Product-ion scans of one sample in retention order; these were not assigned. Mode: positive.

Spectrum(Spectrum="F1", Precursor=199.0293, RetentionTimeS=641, peak_list={55.935: 58, 74.097: 164, 78.998: 93, 88.969: 23, 97.008: 216, 100.076: 42, 106.992: 391, 120.023: 27, 125.003: 999, 128.951: 115, 130.008: 62, 135.945: 49, 146.961: 95, 148.018: 131, 153.956: 33, 158.003: 431, 158.961: 54, 169.977: 27, 176.013: 380, 176.972: 34, 199.029: 36})

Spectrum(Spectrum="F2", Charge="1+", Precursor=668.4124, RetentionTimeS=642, peak_list={60.082: 70, 71.074: 33, 86.097: 368, 98.985: 23, 104.107: 49, 125.000: 230, 184.073: 999, 632.391: 278, 650.402: 44, 668.413: 294})

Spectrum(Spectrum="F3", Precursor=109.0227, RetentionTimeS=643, peak_list={67.055: 37, 74.998: 64, 77.002: 69, 77.999: 35, 86.007: 999, 87.005: 469, 95.012: 138, 96.010: 76, 98.014: 123, 109.023: 78})

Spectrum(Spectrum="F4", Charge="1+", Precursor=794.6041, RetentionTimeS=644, peak_list={60.082: 94, 71.074: 47, 86.097: 450, 98.985: 33, 104.107: 34, 125.000: 247, 146.982: 26, 184.073: 999, 794.603: 583})

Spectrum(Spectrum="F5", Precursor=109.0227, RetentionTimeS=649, peak_list={67.055: 49, 70.942: 24, 74.998: 32, 77.002: 98, 77.999: 27, 81.070: 20, 86.007: 999, 87.005: 395, 95.012: 121, 96.010: 49, 96.947: 28, 98.014: 126, 109.023: 78})

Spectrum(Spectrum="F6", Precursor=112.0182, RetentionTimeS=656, peak_list={79.997: 55, 83.086: 30, 84.081: 49, 88.000: 31, 88.005: 173, 89.002: 999, 96.946: 54, 96.952: 60, 97.010: 115, 98.008: 854, 99.001: 36, 100.011: 251, 107.013: 77, 108.101: 31, 112.018: 94})

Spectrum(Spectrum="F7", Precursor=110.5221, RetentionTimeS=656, peak_list={72.938: 27, 77.999: 108, 87.005: 999, 88.005: 59, 96.010: 162, 97.010: 45})

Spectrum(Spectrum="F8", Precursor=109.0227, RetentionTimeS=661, peak_list={67.055: 49, 70.942: 26, 74.998: 44, 77.002: 92, 77.999: 38, 81.070: 29, 86.007: 999, 87.005: 388, 95.012: 131, 96.010: 53, 98.014: 147, 109.023: 78})

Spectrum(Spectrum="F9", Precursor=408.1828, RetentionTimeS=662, peak_list={70.958: 22, 72.938: 49, 86.097: 179, 90.948: 24, 93.070: 23, 96.948: 46, 125.000: 45, 128.963: 25, 163.016: 29, 184.073: 98, 293.119: 51, 319.135: 64, 331.135: 44, 337.179: 32, 347.131: 37, 349.146: 285, 349.187: 28, 355.193: 42, 367.156: 999, 385.166: 34, 390.173: 56, 408.181: 107})

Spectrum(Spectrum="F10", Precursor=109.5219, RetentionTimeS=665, peak_list={72.938: 24, 77.999: 92, 86.007: 57, 87.005: 999, 96.010: 149})

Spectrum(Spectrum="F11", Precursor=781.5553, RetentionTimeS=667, peak_list={57.071: 36, 60.082: 97, 67.055: 35, 71.074: 75, 71.086: 20, 81.070: 35, 86.097: 535, 87.100: 57, 95.086: 34, 98.984: 40, 104.107: 46, 125.000: 286, 146.982: 156, 184.073: 991, 185.077: 117, 781.554: 999})

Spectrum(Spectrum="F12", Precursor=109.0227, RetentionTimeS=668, peak_list={67.055: 45, 70.942: 21, 71.941: 26, 74.998: 54, 77.002: 87, 77.999: 36, 84.003: 24, 86.007: 999, 87.005: 343, 95.012: 131, 96.010: 44, 98.014: 141, 109.023: 76})

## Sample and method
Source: Homo sapiens
Study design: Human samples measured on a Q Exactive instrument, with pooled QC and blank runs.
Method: Q Exactive
Data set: data grenoble-08-06-2020-blabla
Keywords: chu
Accession: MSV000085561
